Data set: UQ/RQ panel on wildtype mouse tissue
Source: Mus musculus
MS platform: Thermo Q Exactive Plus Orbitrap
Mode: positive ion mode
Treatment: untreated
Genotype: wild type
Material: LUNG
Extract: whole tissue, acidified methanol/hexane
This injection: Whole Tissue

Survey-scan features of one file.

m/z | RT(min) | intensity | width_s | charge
789.641 | 0.04 | 2.6e4 | 7 | -
811.606 | 0.05 | 1.7e4 | 4 | -
804.455 | 0.06 | 1.8e4 | 3 | -
812.501 | 0.08 | 2.4e4 | 18 | -
780.566 | 0.09 | 1.7e4 | 4 | -
755.553 | 0.11 | 1.7e4 | 2 | -
795.561 | 0.12 | 1.7e4 | 2 | -
780.560 | 0.13 | 1.8e4 | 1 | -
811.613 | 0.14 | 1.5e4 | 2 | -
838.539 | 0.15 | 1.5e4 | 2 | -
770.515 | 0.15 | 3.0e4 | 10 | 1
739.552 | 0.15 | 1.5e4 | 1 | -
804.454 | 0.17 | 1.5e4 | 1 | 1
780.566 | 0.17 | 1.7e4 | 5 | -
739.552 | 0.20 | 1.5e4 | 1 | -
811.606 | 0.21 | 1.8e4 | 11 | -
796.533 | 0.23 | 2.0e4 | 8 | -
789.641 | 0.23 | 2.2e4 | 5 | -
730.546 | 0.24 | 1.9e4 | 8 | -
771.516 | 0.24 | 1.7e4 | 12 | -
836.546 | 0.24 | 3.6e4 | 1 | -
789.641 | 0.25 | 2.2e4 | 2 | -
770.536 | 0.26 | 2.2e4 | 2 | -
808.482 | 0.26 | 1.5e4 | 2 | -
808.483 | 0.28 | 1.5e4 | 1 | -
836.547 | 0.28 | 3.5e4 | 2 | -
856.501 | 0.29 | 2.1e4 | 2 | -
830.493 | 0.29 | 1.5e4 | 16 | -
787.597 | 0.30 | 2.9e4 | 7 | -
836.520 | 0.31 | 3.8e4 | 1 | -
708.507 | 0.31 | 1.7e4 | 1 | -
770.531 | 0.31 | 2.5e4 | 2 | -
830.487 | 0.31 | 1.6e4 | 1 | -
730.542 | 0.31 | 2.0e4 | 6 | -
836.548 | 0.33 | 4.1e4 | 1 | -
819.587 | 0.33 | 1.7e4 | 4 | -
719.541 | 0.34 | 1.9e4 | 7 | -
708.503 | 0.34 | 1.7e4 | 2 | -
739.551 | 0.34 | 2.4e4 | 10 | -
780.564 | 0.34 | 2.1e4 | 9 | -
